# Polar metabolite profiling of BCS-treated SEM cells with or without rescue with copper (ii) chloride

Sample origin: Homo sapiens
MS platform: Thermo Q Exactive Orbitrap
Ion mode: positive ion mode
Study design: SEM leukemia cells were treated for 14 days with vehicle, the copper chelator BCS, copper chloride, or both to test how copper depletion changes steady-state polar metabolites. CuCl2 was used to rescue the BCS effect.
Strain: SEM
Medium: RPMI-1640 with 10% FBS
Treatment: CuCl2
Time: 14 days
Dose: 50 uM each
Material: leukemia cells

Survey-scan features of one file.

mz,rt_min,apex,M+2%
277.102,8.48,5.8e5,-
143.995,8.48,6.9e4,-
141.999,8.50,8.0e5,-
314.084,8.50,3.3e5,-
666.129,8.50,2.8e5,-
134.045,8.50,2.3e5,-
123.989,8.50,2.0e5,-
185.963,8.50,1.2e5,-
398.063,8.50,9.7e4,-
247.140,8.53,5.4e5,-
302.097,8.53,3.5e5,-
301.031,8.53,1.6e5,-
129.139,8.53,1.1e5,-
308.133,8.53,8.1e4,-
395.994,8.53,7.6e4,-
136.076,8.53,6.5e4,-
183.076,8.55,2.3e5,-
275.124,8.55,1.3e5,-
141.051,8.55,7.3e4,-
231.047,8.58,3.4e5,-
141.066,8.58,8.7e4,-
382.133,8.58,7.4e4,-
220.095,8.58,6.8e4,-
268.103,8.58,6.1e4,-
332.094,8.60,5.5e5,-
370.986,8.60,1.9e5,-
302.086,8.60,1.8e5,-
205.118,8.60,1.8e5,-
191.103,8.60,1.7e5,-
348.068,8.60,1.1e5,-
367.092,8.60,1.0e5,-
101.071,8.60,6.6e4,-
270.116,8.60,6.3e4,-
293.010,8.63,6.4e5,-
211.019,8.63,5.4e5,-
292.014,8.63,1.7e5,-
287.058,8.63,1.4e5,-
187.108,8.63,1.3e5,-
466.046,8.63,1.2e5,-
308.984,8.63,1.2e5,-
563.108,8.63,1.2e5,-
193.155,8.63,1.2e5,-
226.993,8.63,1.2e5,-
415.083,8.63,1.1e5,-
366.031,8.63,1.1e5,-
129.147,8.63,1.0e5,-
445.176,8.63,8.3e4,-
370.166,8.63,7.9e4,-
221.102,8.63,7.7e4,-
274.092,8.65,5.4e5,-
292.102,8.65,4.5e5,-
255.058,8.65,3.2e5,-
137.071,8.65,3.0e5,-
467.042,8.65,2.2e5,-
393.102,8.65,2.0e5,-
149.034,8.65,1.8e5,-
272.076,8.65,8.1e4,-
197.056,8.68,6.0e5,-
288.055,8.68,5.3e5,-
185.056,8.68,4.1e5,-
167.045,8.68,3.5e5,-
475.017,8.68,2.7e5,-
294.099,8.68,1.3e5,-
371.048,8.68,1.2e5,-
462.088,8.68,1.1e5,-
357.059,8.68,1.0e5,-
524.160,8.68,1.0e5,-
253.067,8.68,9.4e4,-
327.077,8.68,7.7e4,-
237.108,8.68,7.6e4,-
293.196,8.68,7.2e4,-
95.102,8.68,6.6e4,-
216.098,8.68,6.4e4,-
362.073,8.70,6.5e5,-
379.029,8.70,5.0e5,-
124.073,8.70,4.8e5,-
374.073,8.70,3.5e5,-
537.103,8.70,3.3e5,-
459.149,8.70,3.3e5,-
343.152,8.70,3.1e5,-
397.039,8.70,3.0e5,-
464.159,8.70,2.1e5,-
407.108,8.70,2.1e5,-
378.046,8.70,1.9e5,-
332.146,8.70,1.8e5,-
392.084,8.70,1.8e5,-
401.025,8.70,1.5e5,-
536.108,8.70,1.4e5,-
179.045,8.70,1.3e5,-
167.081,8.70,1.1e5,-
244.092,8.70,1.1e5,-
395.002,8.70,9.9e4,-
204.044,8.70,9.8e4,-
419.021,8.70,9.3e4,-
296.097,8.70,7.2e4,-
760.576,8.70,7.1e4,-
133.063,8.72,6.6e5,-
379.043,8.72,6.5e5,-
385.051,8.72,6.0e5,-
357.117,8.72,5.9e5,-
355.070,8.72,4.3e5,-
305.067,8.72,4.1e5,-
196.064,8.72,3.5e5,-
366.131,8.72,3.5e5,-
306.098,8.72,3.0e5,-
233.113,8.72,2.4e5,-
471.149,8.72,2.3e5,-
521.119,8.72,2.1e5,-
303.081,8.72,2.0e5,-
323.077,8.72,1.7e5,-
179.037,8.72,1.6e5,-
226.071,8.72,1.6e5,-
132.806,8.72,1.5e5,-
191.128,8.72,1.5e5,-
131.332,8.72,1.5e5,-
304.247,8.72,1.3e5,-
470.061,8.72,1.3e5,-
426.123,8.72,1.3e5,-
152.128,8.72,1.1e5,-
612.977,8.72,1.1e5,-
161.092,8.72,7.6e4,-
149.044,8.75,4.7e5,-
390.059,8.75,3.3e5,-
184.082,8.75,3.2e5,-
98.984,8.75,2.4e5,-
384.055,8.75,1.9e5,-
156.077,8.75,1.5e5,-
506.256,8.75,1.3e5,-
127.080,8.75,1.1e5,-
81.045,8.75,8.2e4,-
476.138,8.75,8.0e4,-
109.101,8.75,7.5e4,-
565.996,8.77,3.3e5,-
722.505,8.77,2.6e5,-
375.197,8.77,2.5e5,-
358.367,8.77,1.9e5,-
401.213,8.77,1.8e5,-
86.096,8.77,1.6e5,-
168.065,8.77,1.1e5,-
446.127,8.77,1.0e5,-
130.123,8.77,8.6e4,-
213.094,8.77,8.4e4,-
681.476,8.77,7.9e4,-
430.134,8.80,2.3e5,-
308.984,8.80,1.4e5,-
116.107,8.80,1.3e5,-
377.052,8.80,1.2e5,-
159.113,8.80,1.1e5,-
152.016,8.80,8.7e4,-
206.194,8.80,8.7e4,-
89.071,8.80,7.7e4,-
432.141,8.82,4.0e5,-
251.124,8.82,3.7e5,-
133.074,8.82,3.1e5,-
135.095,8.82,3.0e5,-
518.256,8.82,2.0e5,-
454.123,8.82,1.7e5,-
445.381,8.82,1.2e5,-
431.145,8.82,1.1e5,-
286.248,8.82,1.1e5,-
221.018,8.82,1.0e5,-
200.164,8.82,1.0e5,-
233.174,8.82,9.7e4,-
395.013,8.82,9.6e4,-
181.122,8.82,8.7e4,-
250.988,8.82,8.4e4,-
522.251,8.82,8.2e4,-
296.065,8.85,4.2e5,-
98.984,8.85,3.2e5,-
164.092,8.85,2.8e5,-
83.060,8.85,2.8e5,-
461.357,8.85,2.3e5,-
676.056,8.85,2.3e5,-
71.073,8.85,2.2e5,-
515.211,8.85,2.0e5,-
260.135,8.85,1.8e5,-
256.108,8.85,1.8e5,-
316.162,8.85,1.7e5,-
287.075,8.85,1.4e5,-
123.092,8.85,9.5e4,-
166.062,8.85,8.3e4,-
71.072,8.85,8.2e4,-
295.210,8.85,7.8e4,-
245.193,8.85,7.2e4,-
284.105,8.87,4.8e5,-
86.096,8.87,2.6e5,-
499.216,8.87,1.9e5,-
414.063,8.87,1.7e5,-
438.219,8.87,1.6e5,-
149.117,8.87,1.5e5,-
87.104,8.87,1.3e5,-
428.382,8.87,9.5e4,-
283.109,8.87,9.2e4,-
352.320,8.87,8.7e4,-
210.100,8.87,7.8e4,-
176.080,8.87,6.9e4,-
537.166,8.87,6.9e4,-
362.083,8.90,5.3e5,-
294.108,8.90,3.3e5,-
175.072,8.90,2.9e5,-
581.008,8.90,1.3e5,-
440.059,8.90,1.1e5,-
112.087,8.90,1.0e5,-
309.128,8.90,9.2e4,-
270.115,8.90,8.6e4,-
276.195,8.90,8.5e4,-
142.123,8.90,8.0e4,-
232.101,8.90,6.0e4,-
345.055,8.92,3.1e5,-
251.000,8.92,1.2e5,-
413.020,8.92,9.8e4,-
286.091,8.92,8.7e4,-
88.112,8.94,4.4e5,-
230.113,8.94,2.8e5,-
186.087,8.94,2.1e5,-
194.052,8.94,1.8e5,-
543.976,8.94,1.3e5,-
243.097,8.94,1.3e5,-
239.128,8.94,1.2e5,-
367.036,8.94,1.1e5,-
127.020,8.94,1.1e5,-
688.107,8.94,1.1e5,-
254.108,8.94,1.0e5,-
302.133,8.94,9.9e4,-
357.079,8.94,7.7e4,-
153.066,8.94,6.5e4,-
273.018,8.97,1.7e5,-
234.097,8.97,1.2e5,-
249.185,8.97,1.1e5,-
212.103,8.97,1.1e5,-
381.145,8.97,1.0e5,-
301.065,8.97,9.9e4,-
309.226,8.97,9.8e4,-
163.978,8.97,9.7e4,-
268.103,8.97,7.9e4,-
398.031,8.99,4.7e5,-
523.047,8.99,4.6e5,-
312.092,8.99,3.6e5,-
405.207,8.99,2.9e5,-
143.048,8.99,1.9e5,-
72.081,8.99,1.6e5,-
236.076,8.99,1.2e5,-
141.091,8.99,9.5e4,-
182.052,8.99,9.1e4,-
361.050,8.99,8.1e4,-
125.096,8.99,7.5e4,-
525.043,8.99,7.5e4,-
192.138,8.99,7.2e4,-
367.003,8.99,6.6e4,-
228.111,9.02,5.1e5,-
773.070,9.02,4.9e5,-
110.027,9.02,2.9e5,-
501.065,9.02,2.5e5,-
339.107,9.02,2.4e5,-
345.075,9.02,2.3e5,-
291.082,9.02,1.8e5,-
127.021,9.02,1.7e5,-
108.011,9.02,1.7e5,-
79.021,9.02,1.5e5,-
376.049,9.02,1.3e5,-
775.066,9.02,1.2e5,-
539.022,9.02,1.1e5,-
115.095,9.02,1.1e5,-
795.052,9.02,1.0e5,-
223.064,9.02,9.5e4,-
398.019,9.02,7.3e4,-
198.112,9.02,7.1e4,-
254.084,9.02,6.2e4,-
167.048,9.04,2.3e5,-
420.013,9.04,1.8e5,-
185.960,9.04,1.4e5,-
374.129,9.04,8.3e4,-
188.129,9.04,7.4e4,-
190.050,9.07,1.4e5,-
217.107,9.07,8.6e4,-
147.068,9.09,4.5e5,-
173.044,9.09,3.2e5,-
316.126,9.09,2.5e5,-
421.334,9.09,1.9e5,-
192.040,9.09,1.2e5,-
247.087,9.09,1.2e5,-
229.118,9.09,1.0e5,-
193.155,9.09,9.6e4,-
85.028,9.09,9.1e4,-
225.053,9.12,3.7e5,-
316.053,9.12,2.1e5,-
371.314,9.12,1.8e5,-
399.249,9.12,1.4e5,-
234.149,9.12,1.3e5,-
111.055,9.12,1.1e5,-
136.105,9.12,8.8e4,-
401.986,9.12,8.8e4,-
338.107,9.12,8.3e4,-
127.075,9.12,7.5e4,-
131.047,9.14,7.7e5,-
152.047,9.14,5.9e5,-
185.032,9.14,4.8e5,-
358.163,9.14,2.8e5,-
152.032,9.14,2.7e5,-
315.127,9.14,2.1e5,-
809.517,9.14,1.9e5,-
95.102,9.14,1.7e5,-
130.773,9.14,1.4e5,-
175.090,9.14,1.3e5,-
315.114,9.14,1.3e5,-
213.123,9.14,1.2e5,-
462.145,9.14,9.6e4,-
172.170,9.14,9.4e4,-
279.093,9.14,9.3e4,-
75.031,9.14,9.2e4,-
280.162,9.14,9.2e4,-
73.789,9.14,8.4e4,-
123.117,9.14,8.1e4,-
178.035,9.14,7.2e4,-
151.048,9.17,7.0e5,-
293.145,9.17,6.9e5,-
191.040,9.17,5.1e5,-
117.091,9.17,1.7e5,-
129.332,9.17,1.6e5,-
177.055,9.17,1.5e5,-
687.094,9.17,1.3e5,-
377.201,9.17,1.1e5,-
158.118,9.17,1.1e5,-
209.077,9.17,1.0e5,-
210.072,9.17,1.0e5,-
183.102,9.17,8.6e4,-
462.361,9.17,8.5e4,-
185.117,9.17,8.4e4,-
266.123,9.17,8.0e4,-
178.163,9.17,7.6e4,-
145.134,9.17,7.4e4,-
130.059,9.19,2.2e5,-
147.088,9.19,2.1e5,-
139.112,9.19,1.3e5,-
85.052,9.19,1.2e5,-
170.117,9.19,1.1e5,-
107.070,9.19,9.0e4,-
139.075,9.19,6.9e4,-
156.138,9.19,6.7e4,-
502.243,9.19,6.7e4,-
332.561,9.22,7.7e5,-
136.062,9.22,3.5e5,-
73.790,9.22,2.5e5,-
542.069,9.22,1.7e5,-
333.063,9.22,1.5e5,-
461.206,9.22,1.1e5,-
157.097,9.22,1.1e5,-
302.243,9.22,1.0e5,-
215.074,9.22,9.8e4,-
226.159,9.22,7.7e4,-
75.055,9.22,7.2e4,-
287.221,9.22,6.5e4,-
686.092,9.24,6.1e5,-
123.055,9.24,5.6e5,-
177.160,9.24,5.1e5,-
220.081,9.24,2.9e5,-
347.058,9.24,2.1e5,-
281.139,9.24,1.3e5,-
664.454,9.24,9.1e4,-
146.118,9.24,8.2e4,-
252.144,9.24,7.0e4,-
428.138,9.24,6.1e4,-
342.102,9.27,7.7e5,-
389.177,9.27,1.5e5,-
724.078,9.27,9.3e4,-
173.092,9.27,8.0e4,-
247.093,9.29,3.0e5,-
190.119,9.29,2.7e5,-
259.092,9.29,1.1e5,-
266.063,9.29,1.1e5,-
176.092,9.29,1.0e5,-
218.113,9.29,9.3e4,-
168.077,9.29,6.9e4,-
219.174,9.29,6.6e4,-
242.064,9.29,6.2e4,-
285.069,9.32,4.5e5,-
245.077,9.32,4.3e5,-
88.039,9.32,2.6e5,-
74.023,9.32,2.4e5,-
188.103,9.32,2.4e5,-
153.066,9.32,9.6e4,-
227.066,9.32,9.6e4,-
152.016,9.32,7.2e4,-
345.125,9.32,6.8e4,-
200.128,9.32,5.9e4,-
177.025,9.34,5.5e5,-
211.038,9.34,1.6e5,-
287.083,9.34,1.4e5,-
309.065,9.34,1.1e5,-
157.061,9.34,1.1e5,-
192.999,9.34,1.1e5,-
203.055,9.34,8.2e4,-
231.061,9.34,6.8e4,-
347.071,9.37,4.8e5,-
171.017,9.37,2.6e5,-
134.058,9.37,1.8e5,-
473.118,9.37,1.5e5,-
356.070,9.37,9.5e4,-
303.081,9.37,9.2e4,-
172.024,9.37,7.0e4,-
